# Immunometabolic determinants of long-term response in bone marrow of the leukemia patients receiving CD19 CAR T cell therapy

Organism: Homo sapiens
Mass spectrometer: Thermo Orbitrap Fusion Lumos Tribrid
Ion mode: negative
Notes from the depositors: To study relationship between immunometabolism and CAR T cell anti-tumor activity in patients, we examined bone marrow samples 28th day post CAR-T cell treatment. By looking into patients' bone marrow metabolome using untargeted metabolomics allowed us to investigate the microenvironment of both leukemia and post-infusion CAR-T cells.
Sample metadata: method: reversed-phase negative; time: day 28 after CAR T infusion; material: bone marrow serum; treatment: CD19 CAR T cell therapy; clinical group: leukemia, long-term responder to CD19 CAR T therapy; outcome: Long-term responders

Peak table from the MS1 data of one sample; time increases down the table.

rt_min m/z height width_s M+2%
1.25 164.840 4.3e5 9 -
1.25 166.836 2.3e5 8 -
1.25 759.152 2.1e5 5 -
1.25 245.753 2.0e5 11 -
1.25 124.992 1.7e5 4 -
1.26 162.842 3.8e5 7 -
1.26 152.880 3.7e5 9 -
1.26 154.877 2.3e5 9 -
1.26 152.996 2.2e5 2 -
1.26 167.854 1.8e5 8 -
1.26 178.879 9.5e5 10 -
1.26 180.876 6.8e5 11 -
1.26 343.996 3.1e5 5 -
1.26 290.089 2.6e5 3 -
1.26 632.206 2.4e5 3 -
1.26 441.682 2.0e5 5 -
1.26 415.648 2.0e5 5 -
1.26 166.855 1.7e5 9 -
1.26 182.873 1.7e5 10 -
1.27 174.887 5.5e5 9 -
1.27 482.103 5.2e5 3 -
1.27 413.651 3.5e5 5 -
1.27 411.654 3.3e5 4 -
1.27 176.884 2.8e5 9 -
1.27 504.085 2.6e5 3 -
1.29 386.034 5.4e5 5 -
1.29 114.934 3.1e5 27 -
1.29 408.016 1.7e5 4 -
1.30 125.873 1.0e6 2 -
1.30 160.913 2.7e5 6 -
1.30 247.094 2.1e5 3 -
1.30 151.007 1.9e5 6 -
1.31 188.908 8.8e5 6 -
1.31 225.898 7.1e5 5 -
1.31 190.905 3.8e5 6 -
1.31 162.909 2.0e5 14 -
1.32 369.006 8.1e5 5 -
1.32 190.973 3.1e5 3 -
1.32 212.955 2.6e5 3 -
1.32 227.895 2.4e5 5 -
1.33 127.870 9.6e5 23 -
1.33 217.866 8.7e5 7 -
1.33 275.089 2.4e5 3 -
1.33 241.794 2.0e5 7 -
1.34 255.822 1.0e6 3 -
1.34 257.819 1.0e6 3 -
1.34 259.816 3.5e5 3 -
1.34 305.918 3.0e5 13 -
1.34 243.900 1.9e5 2 -
1.34 176.994 1.8e5 6 -
1.35 153.869 1.0e6 2 -
1.35 155.866 5.8e5 2 -
1.35 303.921 5.0e5 13 -
1.35 339.898 1.9e5 9 -
1.35 341.895 1.8e5 8 -
1.36 288.958 8.9e5 3 -
1.36 250.984 8.2e5 3 -
1.36 135.895 5.5e5 4 -
1.36 258.003 5.1e5 4 70
1.36 115.004 3.6e5 4 -
1.36 347.155 3.2e5 3 -
1.36 222.026 2.0e5 4 -
1.36 325.990 1.9e5 5 -
1.36 137.892 1.8e5 4 -
1.36 251.995 1.8e5 5 -
1.36 242.033 1.8e5 4 -
1.36 267.035 1.7e5 4 -
1.36 253.991 1.7e5 5 -
1.37 159.860 1.3e6 7 -
1.37 112.040 1.1e6 3 -
1.37 348.168 9.2e5 2 -
1.37 191.020 8.8e5 4 -
1.37 117.929 7.7e5 25 -
1.37 115.921 6.1e5 3 -
1.37 190.018 5.7e5 3 -
1.37 207.044 5.5e5 3 -
1.37 122.894 4.9e5 7 -
1.37 141.913 4.5e5 3 -
1.37 473.297 4.2e5 2 -
1.37 100.934 4.1e5 4 -
1.37 394.173 4.0e5 2 -
1.37 338.139 3.8e5 2 -
1.37 427.292 3.4e5 2 -
1.37 252.061 3.0e5 4 -
1.37 232.055 2.8e5 4 -
1.37 215.027 2.8e5 2 -
1.37 250.065 2.5e5 4 -
1.37 357.184 2.5e5 3 -
1.37 170.871 2.3e5 11 -
1.37 161.046 2.3e5 140 -
1.37 225.055 2.3e5 3 -
1.37 259.016 2.3e5 3 -
1.37 123.902 2.2e5 4 -
1.37 276.065 2.2e5 4 -
1.37 240.037 2.2e5 4 -
1.37 260.023 2.1e5 3 -
1.37 270.052 2.1e5 4 -
1.37 341.147 2.0e5 3 -
1.37 161.857 2.0e5 8 -
1.37 277.064 1.9e5 4 -
1.37 266.036 1.8e5 3 -
1.37 336.019 1.8e5 5 -
1.37 273.209 1.7e5 3 -
1.38 124.122 6.6e5 3 -
1.38 123.946 3.7e5 3 -
1.38 340.118 3.4e5 3 -
1.38 267.072 2.2e5 4 -
1.38 419.242 1.9e5 2 -
1.38 124.891 1.7e5 7 -
1.38 465.247 1.7e5 2 -
1.39 240.937 3.5e5 3 -
1.40 270.010 6.9e5 3 -
1.40 276.913 6.1e5 3 -
1.40 278.910 6.1e5 3 -
1.40 259.981 5.8e5 3 -
1.40 242.934 2.7e5 3 -
1.40 280.907 2.2e5 3 -
1.40 261.978 2.1e5 3 -
1.40 320.071 2.0e5 4 -
1.40 249.952 1.9e5 3 -
1.41 154.996 5.8e5 6 -
1.41 197.007 3.8e5 3 -
1.41 148.880 3.6e5 5 -
1.41 206.855 2.9e5 2 -
1.42 241.824 1.2e6 5 -
1.42 176.875 9.3e5 5 -
1.42 243.820 8.4e5 4 -
1.42 183.848 8.3e5 5 -
1.42 185.845 6.1e5 5 -
1.42 199.881 5.1e5 4 -
1.42 251.852 4.6e5 3 -
1.42 178.872 2.8e5 4 -
1.42 264.830 2.4e5 2 -
1.42 184.098 1.9e5 3 -
1.43 217.083 6.5e5 3 -
1.43 239.065 3.2e5 3 -
1.43 247.850 2.8e5 3 -
1.43 249.847 2.6e5 3 -
1.43 128.035 2.1e5 4 -
1.43 240.947 2.0e5 4 -
1.43 270.857 1.7e5 3 -
1.43 153.031 5.2e5 3 -
1.43 187.109 2.0e5 2 -
1.43 166.018 2.0e5 3 -
1.43 126.881 1.9e5 11 -
1.44 188.908 9.3e5 4 -
1.44 230.843 8.7e5 5 -
1.44 301.021 3.9e5 3 -
1.44 161.850 3.4e5 4 -
1.44 203.844 2.0e5 3 -
1.44 197.902 2.0e5 4 -
1.44 311.050 1.9e5 2 -
1.44 204.041 1.7e5 2 -
1.45 209.834 9.3e5 4 -
1.45 225.897 8.9e5 4 -
1.45 217.866 8.1e5 4 -
1.45 219.846 4.8e5 4 -
1.45 145.931 4.2e5 6 -
1.45 170.942 4.0e5 4 -
1.45 207.931 4.0e5 4 -
1.45 172.937 4.0e5 5 -
1.45 135.902 3.6e5 12 -
1.45 190.905 3.5e5 4 -
1.45 132.918 3.1e5 14 -
1.45 221.843 3.1e5 4 -
1.45 227.894 2.8e5 4 -
1.45 163.847 2.6e5 4 -
1.45 114.952 2.6e5 7 -
1.45 160.913 2.5e5 4 -
1.45 216.822 2.5e5 4 -
1.45 142.914 2.3e5 4 -
1.45 196.941 2.1e5 4 -
1.45 164.927 2.1e5 11 -
1.46 278.828 3.6e5 4 -
1.46 174.956 3.2e5 7 -
1.46 280.825 2.7e5 5 -
1.46 281.055 2.5e5 2 -
1.46 197.940 2.4e5 4 -
1.46 200.933 1.7e5 4 -
1.47 116.035 9.2e5 3 -
1.47 226.977 6.1e5 3 -
1.47 245.078 4.1e5 2 -
1.47 386.216 3.4e5 3 -
1.47 246.962 1.7e5 3 -
1.48 320.959 7.9e5 2 -
1.48 235.009 7.6e5 3 -
1.48 414.990 7.3e5 2 -
1.48 318.980 7.1e5 2 -
1.48 306.939 6.4e5 3 -
1.48 379.013 4.8e5 3 -
1.48 456.957 4.4e5 2 -
1.48 166.014 3.4e5 4 -
1.48 264.952 3.2e5 3 -
1.48 327.863 3.0e5 2 -
1.48 416.986 2.9e5 2 -
1.48 329.860 2.6e5 2 -
1.48 292.894 1.9e5 3 -
1.48 286.980 1.9e5 4 -
1.49 134.895 1.2e6 3 -
1.49 412.983 1.1e6 2 -
1.49 420.123 8.8e5 2 -
1.49 389.006 6.9e5 2 -
1.49 373.026 6.8e5 2 -
1.49 390.005 6.3e5 2 -
1.49 278.124 6.0e5 2 -
1.49 119.035 5.9e5 2 -
1.49 264.988 5.8e5 2 -
1.49 267.946 5.2e5 4 -
1.49 196.143 5.2e5 2 -
1.49 675.223 4.9e5 2 -
1.49 248.936 4.6e5 3 -
1.49 286.970 4.0e5 3 -
1.49 116.072 4.0e5 3 -
1.49 165.006 3.5e5 3 -
1.49 322.152 2.3e5 2 -
1.49 187.072 2.2e5 2 -
1.49 341.005 1.9e5 2 -
1.50 101.024 9.8e5 2 -
1.50 372.024 6.6e5 2 -
1.50 187.042 6.3e5 2 -
1.50 421.978 5.6e5 2 -
1.50 174.041 5.5e5 2 -
1.50 503.015 5.0e5 2 -
1.50 287.957 4.0e5 2 -
1.50 269.879 3.4e5 3 -
1.50 188.950 3.1e5 5 -
1.50 332.961 3.1e5 3 -
1.50 344.133 2.7e5 3 -
1.50 524.997 2.4e5 2 -
1.50 271.876 2.1e5 3 -
1.50 303.936 1.7e5 2 -
1.51 312.009 5.0e5 4 -
1.51 311.010 5.0e5 3 -
1.51 187.978 4.7e5 4 -
1.51 229.972 4.2e5 4 -
1.51 368.994 3.5e5 3 -
1.51 155.952 3.5e5 4 -
1.51 257.028 3.5e5 3 -
1.51 234.915 2.9e5 4 -
1.51 173.963 2.5e5 4 -
1.51 386.844 1.9e5 4 -
1.51 228.916 1.8e5 4 -
1.52 147.030 8.7e5 4 -
1.52 203.014 6.3e5 4 -
1.52 343.981 5.2e5 4 -
1.52 269.088 5.0e5 5 -
1.52 263.009 5.0e5 4 -
1.52 266.983 4.2e5 4 -
1.52 240.984 4.1e5 4 -
1.52 267.982 3.7e5 4 -
1.52 332.991 3.6e5 3 -
1.52 166.997 3.3e5 4 -
1.52 402.974 3.2e5 3 -
1.52 333.991 3.2e5 4 -
1.52 123.946 3.1e5 5 -
1.52 455.948 2.9e5 4 -
1.52 232.976 2.8e5 3 -
1.52 348.102 2.6e5 4 -
1.52 307.035 2.6e5 4 -
1.52 447.001 2.5e5 2 -
1.52 234.976 2.4e5 4 -
1.52 232.914 2.2e5 4 -
1.52 208.983 2.2e5 4 -
1.52 411.969 1.9e5 3 -
1.52 320.950 1.8e5 4 -
1.53 125.873 1.2e6 4 -
1.53 258.950 1.0e6 4 38
1.53 392.945 5.1e5 3 39
1.53 259.816 5.0e5 4 -
1.53 223.918 3.9e5 4 -
1.53 318.961 3.8e5 4 -
1.53 178.920 3.4e5 4 -
1.53 217.883 3.0e5 4 -
1.53 169.899 2.5e5 4 -
1.53 228.942 1.9e5 4 -
1.53 171.897 1.8e5 4 -
1.53 211.894 1.8e5 4 -
1.53 161.857 1.8e5 4 -
1.53 273.901 1.8e5 4 -
1.54 151.007 1.1e6 3 -
1.54 233.947 5.1e5 5 -
1.54 205.840 4.3e5 4 -
1.54 171.947 3.6e5 5 -
1.54 114.027 2.9e5 2 -
1.54 168.962 2.0e5 5 -
1.55 196.957 1.2e6 5 -
1.55 359.970 7.7e5 3 -
1.55 270.958 4.3e5 8 -
1.55 441.007 3.8e5 2 -
1.55 122.894 3.8e5 9 -
1.55 186.929 3.0e5 5 -
1.55 244.958 1.9e5 5 -
1.55 326.998 1.9e5 5 -
1.55 218.982 1.9e5 6 -
1.56 175.025 8.6e5 6 -
1.56 111.009 6.6e5 2 -
1.56 307.059 6.1e5 4 -
1.56 274.985 5.5e5 8 -
1.56 337.988 4.2e5 3 -
1.56 112.015 2.8e5 2 -
1.56 329.041 2.6e5 3 -
1.56 276.982 1.8e5 7 -
1.56 355.945 1.8e5 6 -
1.57 253.004 7.4e5 7 -
1.57 324.968 4.0e5 6 -
1.57 487.973 2.7e5 6 -
1.57 396.981 1.9e5 5 -
1.57 393.059 1.9e5 5 -
1.58 435.061 9.6e5 5 -
1.58 319.910 4.8e5 6 -
1.58 349.989 3.9e5 5 -
1.58 457.043 2.9e5 6 -
1.58 185.057 2.2e5 3 -
1.58 594.262 1.7e5 3 -
1.59 134.895 1.3e6 5 -
1.59 572.280 1.0e6 3 -
1.59 465.991 9.2e5 6 6
1.59 316.952 3.9e5 7 -
1.59 136.892 3.8e5 7 -
1.59 321.907 3.2e5 6 -
1.59 176.028 2.6e5 6 -
1.59 239.943 1.7e5 7 -
1.60 263.032 2.6e5 6 -
1.60 255.001 2.4e5 7 -
1.60 554.124 1.9e5 5 -
1.61 305.018 4.4e5 3 -
1.61 177.034 4.1e5 6 -
1.61 285.014 3.8e5 6 -
1.61 294.970 3.7e5 6 -
1.61 203.966 2.7e5 6 -
1.61 144.924 2.0e5 7 -
1.61 627.089 1.9e5 5 -
1.61 132.038 1.8e5 6 -
1.62 289.937 1.2e6 6 -
1.62 431.036 1.1e6 5 -
1.62 256.972 1.0e6 5 9
1.62 461.966 9.3e5 5 -
1.62 452.971 8.9e5 5 -
1.62 405.029 8.7e5 5 -
1.62 279.908 8.0e5 5 -
1.62 456.996 7.7e5 6 9
1.62 188.980 7.2e5 6 -
1.62 124.991 6.7e5 4 -
1.62 330.973 6.5e5 5 -
1.62 252.947 6.3e5 5 -
1.62 217.027 5.0e5 6 -
1.62 285.930 4.8e5 6 -
1.62 435.959 4.7e5 4 -
1.62 112.015 4.5e5 5 -
1.62 173.009 4.1e5 6 -
1.62 426.964 3.8e5 4 -
1.62 314.994 3.8e5 6 -
1.62 184.955 3.7e5 5 -
1.62 326.948 3.4e5 5 -
1.62 483.948 2.9e5 5 -
1.62 427.011 2.8e5 5 -
1.62 213.002 2.7e5 5 -
1.62 453.018 2.7e5 6 -
1.62 281.905 2.6e5 5 -
1.62 457.941 2.5e5 4 -
1.62 249.972 2.5e5 6 -
1.62 315.885 2.4e5 5 -
1.62 448.946 2.4e5 4 -
1.62 361.949 2.1e5 12 -
1.62 320.944 2.0e5 5 -
1.62 280.989 1.9e5 5 -
1.62 369.061 1.8e5 4 -
1.62 428.993 1.8e5 4 -
1.62 199.941 1.8e5 6 -
1.62 290.945 1.7e5 5 -
1.62 304.974 1.7e5 6 -
1.63 248.978 4.0e5 5 -
1.63 643.318 3.0e5 2 -
1.63 310.969 2.1e5 5 -
1.63 312.927 1.9e5 6 -
1.63 324.960 1.8e5 6 -
1.65 129.019 3.7e5 5 -
1.65 420.083 3.0e5 3 -
1.65 466.041 2.7e5 2 -
1.65 112.979 2.4e5 7 -
1.65 387.985 2.1e5 2 -
1.66 334.005 1.2e6 3 -
1.66 185.994 1.1e6 3 -
1.66 279.060 1.0e6 2 -
1.66 238.025 1.0e6 2 -
1.66 425.006 9.7e5 2 -
1.66 371.036 8.6e5 2 -
1.66 196.023 7.9e5 3 -
1.66 346.069 6.4e5 2 -
1.66 469.074 5.3e5 2 -
1.66 333.094 5.1e5 2 -
1.66 235.968 4.7e5 3 -
1.66 342.044 3.8e5 2 -
1.66 202.049 3.5e5 3 -
1.66 227.961 3.2e5 3 -
1.66 240.022 3.2e5 2 -
1.66 311.050 2.7e5 3 -
1.66 483.031 2.7e5 3 -
1.66 187.991 2.6e5 3 -
1.66 398.981 2.5e5 3 -
